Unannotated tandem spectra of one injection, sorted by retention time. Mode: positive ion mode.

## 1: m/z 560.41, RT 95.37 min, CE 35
291.28 / 0.15; 335.22 / 0.12; 403.20 / 0.24; 529.29 / 1.00

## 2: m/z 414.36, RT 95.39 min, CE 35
396.30 / 1.00

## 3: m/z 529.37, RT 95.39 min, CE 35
191.03 / 0.06; 209.02 / 0.07; 221.18 / 0.13; 247.09 / 0.13; 291.20 / 0.44; 309.00 / 0.04; 315.05 / 0.11; 317.34 / 0.07; 335.19 / 0.34; 359.21 / 0.18; 396.26 / 0.13; 402.68 / 0.05; 403.29 / 1.00; 405.37 / 0.04; 414.23 / 0.18; 441.37 / 0.09; 452.67 / 0.05; 485.35 / 0.22

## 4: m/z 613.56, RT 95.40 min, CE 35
236.02 / 0.11; 312.92 / 0.18; 355.54 / 0.24; 360.38 / 0.13; 363.30 / 0.14; 370.77 / 0.16; 371.49 / 0.19; 389.56 / 0.20; 444.21 / 0.17; 459.49 / 0.13; 467.35 / 0.13; 471.73 / 0.12; 509.06 / 0.19; 533.60 / 0.24; 542.48 / 0.18; 567.50 / 0.45; 569.89 / 0.32; 578.41 / 0.12; 585.34 / 0.14; 595.04 / 1.00; 595.74 / 0.64; 596.62 / 0.46

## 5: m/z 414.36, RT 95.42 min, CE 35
396.30 / 1.00

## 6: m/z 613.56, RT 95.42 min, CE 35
226.12 / 0.94; 271.26 / 0.36; 276.01 / 0.37; 286.18 / 0.39; 299.46 / 0.69; 355.99 / 0.30; 369.14 / 0.45; 379.35 / 0.25; 389.38 / 0.22; 395.40 / 0.23; 412.15 / 0.27; 428.39 / 0.50; 457.17 / 0.60; 465.08 / 0.31; 496.63 / 0.29; 524.47 / 0.46; 533.70 / 0.24; 537.85 / 0.43; 553.19 / 0.29; 559.58 / 0.78; 595.45 / 1.00; 596.56 / 0.51

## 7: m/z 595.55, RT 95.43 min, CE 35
469.48 / 0.11; 509.43 / 0.18; 577.62 / 1.00; 595.31 / 0.16

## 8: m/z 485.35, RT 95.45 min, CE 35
164.84 / 0.05; 209.15 / 0.05; 271.23 / 0.05; 291.34 / 0.25; 335.06 / 0.06; 359.12 / 1.00

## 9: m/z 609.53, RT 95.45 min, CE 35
198.22 / 0.33; 233.25 / 0.18; 249.04 / 0.11; 317.47 / 0.14; 323.64 / 0.14; 327.49 / 0.54; 349.77 / 0.15; 351.22 / 0.13; 371.36 / 0.52; 405.80 / 0.27; 410.25 / 0.22; 447.11 / 0.25; 463.40 / 0.31; 501.55 / 0.45; 503.68 / 0.12; 522.47 / 0.17; 565.50 / 0.81; 573.02 / 0.27; 574.62 / 0.23; 590.84 / 1.00; 591.78 / 0.21; 592.74 / 0.37

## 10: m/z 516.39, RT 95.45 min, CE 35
291.35 / 0.10; 359.23 / 0.30; 485.33 / 1.00

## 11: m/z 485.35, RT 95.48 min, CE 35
165.04 / 0.07; 176.94 / 0.06; 208.74 / 0.04; 271.14 / 0.05; 291.28 / 0.28; 335.14 / 0.09; 359.23 / 1.00

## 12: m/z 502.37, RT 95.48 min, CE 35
485.24 / 0.40; 486.27 / 1.00

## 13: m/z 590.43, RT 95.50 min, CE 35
291.26 / 0.08; 447.23 / 0.05; 573.26 / 1.00

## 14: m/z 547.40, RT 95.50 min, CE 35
529.32 / 1.00; 530.29 / 0.35

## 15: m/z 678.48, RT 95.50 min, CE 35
291.30 / 0.05; 535.29 / 0.08; 661.30 / 1.00

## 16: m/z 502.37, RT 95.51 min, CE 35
485.42 / 0.24; 486.27 / 1.00

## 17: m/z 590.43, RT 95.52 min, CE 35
573.31 / 1.00

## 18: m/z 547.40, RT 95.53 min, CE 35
335.06 / 0.04; 529.28 / 1.00; 530.26 / 0.70

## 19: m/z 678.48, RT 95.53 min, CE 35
535.19 / 0.07; 659.72 / 0.05; 661.29 / 1.00

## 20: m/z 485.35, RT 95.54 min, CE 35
165.01 / 0.06; 209.11 / 0.05; 271.13 / 0.09; 291.18 / 0.32; 335.02 / 0.07; 359.22 / 1.00; 441.33 / 0.06; 466.93 / 0.06

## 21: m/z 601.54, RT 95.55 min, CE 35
241.38 / 0.11; 247.51 / 0.05; 265.33 / 0.34; 283.26 / 1.00; 300.12 / 0.11; 300.96 / 0.25; 379.25 / 0.05; 391.34 / 0.08; 439.43 / 0.11; 456.35 / 0.07; 481.23 / 0.09; 500.50 / 0.12; 513.72 / 0.09; 518.72 / 0.06; 521.44 / 0.11; 530.79 / 0.05; 535.20 / 0.04; 555.30 / 0.54; 556.52 / 0.08; 559.71 / 0.07; 583.25 / 0.44; 583.98 / 0.05

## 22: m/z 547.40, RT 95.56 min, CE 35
403.19 / 0.06; 529.29 / 0.90; 530.31 / 1.00

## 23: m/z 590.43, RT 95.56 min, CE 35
291.35 / 0.06; 447.23 / 0.05; 573.30 / 1.00

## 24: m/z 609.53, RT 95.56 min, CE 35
267.05 / 0.25; 279.16 / 0.20; 327.25 / 0.60; 351.92 / 0.24; 353.10 / 0.32; 371.22 / 0.23; 421.44 / 1.00; 460.66 / 0.22; 465.24 / 0.33; 489.62 / 0.33; 528.57 / 0.30; 535.23 / 0.65; 544.42 / 0.37; 545.34 / 0.81; 573.77 / 0.25; 578.33 / 0.32; 579.52 / 0.26; 588.99 / 0.21; 590.26 / 0.26; 591.26 / 0.98; 592.17 / 0.46; 600.57 / 0.28

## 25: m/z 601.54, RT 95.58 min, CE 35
247.48 / 0.21; 265.20 / 0.27; 283.06 / 0.90; 301.03 / 0.31; 304.32 / 0.12; 372.36 / 0.12; 380.94 / 0.10; 392.39 / 0.17; 407.38 / 0.23; 447.46 / 0.14; 458.33 / 0.09; 468.20 / 0.12; 472.96 / 0.11; 481.32 / 0.17; 486.30 / 0.15; 515.89 / 0.11; 530.87 / 0.11; 555.49 / 0.11; 560.75 / 0.14; 569.43 / 0.12; 578.41 / 0.14; 583.01 / 1.00

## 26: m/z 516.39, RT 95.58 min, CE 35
291.30 / 0.09; 359.21 / 0.33; 485.35 / 1.00

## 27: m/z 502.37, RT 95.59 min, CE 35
486.15 / 1.00

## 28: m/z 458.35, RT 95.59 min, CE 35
441.24 / 1.00

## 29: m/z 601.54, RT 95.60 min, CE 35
228.82 / 0.09; 256.61 / 0.16; 265.19 / 0.14; 283.36 / 1.00; 300.68 / 0.13; 333.20 / 0.15; 339.30 / 0.06; 350.87 / 0.32; 358.12 / 0.22; 408.36 / 0.37; 423.14 / 0.17; 424.30 / 0.19; 428.49 / 0.08; 449.81 / 0.10; 460.50 / 0.05; 527.43 / 0.16; 531.33 / 0.28; 548.57 / 0.26; 554.33 / 0.16; 583.68 / 0.15; 584.37 / 0.12; 593.41 / 0.34

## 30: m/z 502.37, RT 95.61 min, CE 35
485.28 / 1.00

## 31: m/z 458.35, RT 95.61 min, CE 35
441.19 / 1.00

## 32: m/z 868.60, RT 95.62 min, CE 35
305.22 / 0.11; 308.89 / 0.06; 484.97 / 0.04; 527.16 / 0.05; 543.38 / 0.13; 573.26 / 0.05; 631.72 / 0.04; 700.90 / 0.07; 851.34 / 1.00; 852.06 / 0.06

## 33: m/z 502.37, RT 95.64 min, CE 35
359.18 / 0.04; 485.26 / 1.00

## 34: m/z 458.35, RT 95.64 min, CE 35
441.21 / 1.00

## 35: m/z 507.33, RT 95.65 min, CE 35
185.36 / 0.05; 199.03 / 0.05; 215.05 / 0.07; 243.12 / 0.20; 287.30 / 0.04; 381.26 / 1.00; 382.27 / 0.13; 421.28 / 0.77; 422.31 / 0.08; 435.32 / 0.07; 449.19 / 0.05; 489.30 / 0.13

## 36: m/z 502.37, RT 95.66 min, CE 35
485.24 / 1.00

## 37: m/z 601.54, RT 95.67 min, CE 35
250.52 / 0.06; 283.19 / 0.05; 302.00 / 0.08; 311.06 / 0.07; 358.42 / 0.05; 434.47 / 0.09; 449.32 / 0.17; 470.77 / 0.16; 485.23 / 1.00; 487.42 / 0.05; 514.57 / 0.04; 515.23 / 0.17; 566.22 / 0.05; 568.27 / 0.06; 583.84 / 0.09; 584.94 / 0.09; 585.59 / 0.11

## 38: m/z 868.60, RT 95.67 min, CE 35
305.35 / 0.11; 480.85 / 0.05; 807.55 / 0.07; 851.29 / 1.00

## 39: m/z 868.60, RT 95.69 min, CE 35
255.15 / 0.04; 261.59 / 0.05; 305.37 / 0.21; 309.25 / 0.05; 331.31 / 0.04; 349.34 / 0.04; 367.41 / 0.04; 499.60 / 0.09; 529.25 / 0.05; 613.15 / 0.04; 631.32 / 0.05; 699.72 / 0.04; 763.40 / 0.05; 807.72 / 0.10; 851.35 / 1.00

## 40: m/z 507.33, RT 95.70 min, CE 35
170.95 / 0.05; 243.22 / 0.23; 259.20 / 0.07; 287.27 / 0.09; 339.39 / 0.04; 381.24 / 0.87; 382.23 / 0.29; 421.32 / 1.00; 422.30 / 0.16; 436.32 / 0.11; 489.43 / 0.16; 498.67 / 0.06

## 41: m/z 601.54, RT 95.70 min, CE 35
451.33 / 0.05; 485.25 / 1.00; 534.13 / 0.04; 556.28 / 0.05; 584.38 / 0.08; 585.40 / 0.08

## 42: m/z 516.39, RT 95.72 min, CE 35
291.16 / 0.09; 335.15 / 0.08; 359.19 / 0.32; 485.23 / 1.00; 498.27 / 0.06

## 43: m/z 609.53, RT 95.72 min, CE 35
249.65 / 0.25; 327.32 / 0.59; 355.27 / 0.40; 398.89 / 0.25; 427.30 / 0.14; 437.06 / 0.25; 445.11 / 0.50; 449.10 / 0.15; 452.14 / 0.23; 491.47 / 0.21; 508.38 / 0.18; 519.72 / 0.22; 521.47 / 0.17; 535.40 / 0.30; 543.27 / 0.17; 544.81 / 0.46; 549.70 / 0.58; 563.28 / 0.15; 574.49 / 0.13; 591.05 / 0.82; 591.74 / 1.00; 593.43 / 0.13

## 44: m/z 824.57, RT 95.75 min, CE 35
241.42 / 0.05; 263.03 / 0.04; 305.21 / 0.12; 309.05 / 0.05; 349.09 / 0.06; 397.11 / 0.05; 675.22 / 0.08; 719.38 / 0.07; 763.26 / 0.08; 777.87 / 0.07; 790.33 / 0.06; 806.01 / 0.28; 806.88 / 0.18; 807.50 / 1.00

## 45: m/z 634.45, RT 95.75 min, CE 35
335.23 / 0.05; 574.43 / 0.07; 592.25 / 0.06; 617.81 / 0.37; 618.47 / 1.00

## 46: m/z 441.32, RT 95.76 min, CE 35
291.27 / 0.07; 315.20 / 1.00; 335.25 / 0.05; 423.15 / 0.07

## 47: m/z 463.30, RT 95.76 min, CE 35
155.81 / 0.04; 199.15 / 0.12; 215.24 / 0.06; 274.25 / 0.04; 309.17 / 0.05; 319.35 / 0.05; 337.34 / 1.00; 338.31 / 0.11; 374.41 / 0.08; 375.33 / 0.07; 377.30 / 0.34; 391.40 / 0.05; 427.59 / 0.05; 429.29 / 0.06; 445.37 / 0.10

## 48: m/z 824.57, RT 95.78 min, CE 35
349.02 / 0.13; 353.04 / 0.09; 361.68 / 0.05; 580.03 / 0.06; 587.47 / 0.07; 612.46 / 0.12; 647.33 / 0.06; 701.49 / 0.09; 735.46 / 0.11; 757.63 / 0.05; 763.57 / 0.11; 777.74 / 0.05; 788.77 / 0.12; 792.83 / 0.07; 805.62 / 0.09; 807.03 / 1.00; 807.66 / 0.83

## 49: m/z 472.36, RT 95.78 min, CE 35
315.13 / 0.39; 423.36 / 0.06; 441.25 / 1.00

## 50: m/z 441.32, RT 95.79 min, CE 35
209.15 / 0.05; 291.38 / 0.05; 315.15 / 1.00

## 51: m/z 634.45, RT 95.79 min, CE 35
255.74 / 0.04; 291.17 / 0.08; 335.21 / 0.06; 492.19 / 0.06; 574.42 / 0.05; 617.28 / 0.27; 618.41 / 1.00

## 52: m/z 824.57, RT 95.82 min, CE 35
305.34 / 0.08; 807.32 / 1.00

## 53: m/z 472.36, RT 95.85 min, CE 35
315.23 / 0.38; 423.33 / 0.06; 440.73 / 0.06; 441.34 / 1.00; 454.26 / 0.10

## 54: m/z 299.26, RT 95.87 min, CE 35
281.23 / 1.00

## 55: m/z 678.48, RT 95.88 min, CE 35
291.31 / 0.05; 319.46 / 0.04; 469.18 / 0.07; 535.37 / 0.06; 661.25 / 1.00

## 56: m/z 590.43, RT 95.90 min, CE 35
447.14 / 0.07; 573.35 / 1.00

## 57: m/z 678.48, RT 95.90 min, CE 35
291.19 / 0.05; 335.36 / 0.18; 573.37 / 0.08; 661.31 / 1.00

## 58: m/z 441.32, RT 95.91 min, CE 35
209.07 / 0.07; 291.31 / 0.05; 315.16 / 1.00; 334.78 / 0.05; 422.53 / 0.06; 423.23 / 0.06

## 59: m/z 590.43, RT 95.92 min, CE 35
291.16 / 0.04; 447.21 / 0.06; 573.34 / 1.00

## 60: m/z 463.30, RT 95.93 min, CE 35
199.15 / 0.23; 215.06 / 0.09; 243.26 / 0.05; 301.16 / 0.04; 319.25 / 0.06; 337.24 / 1.00; 338.27 / 0.15; 374.23 / 0.05; 375.42 / 0.08; 377.34 / 0.43; 378.29 / 0.04; 429.26 / 0.05; 445.38 / 0.06

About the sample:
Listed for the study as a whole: food metagenome, blank sample
Acquired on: LTQ-FT (Thermo Fisher Scientific)
Run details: organism: food metagenome; food: Cheese (Parmesan)
Data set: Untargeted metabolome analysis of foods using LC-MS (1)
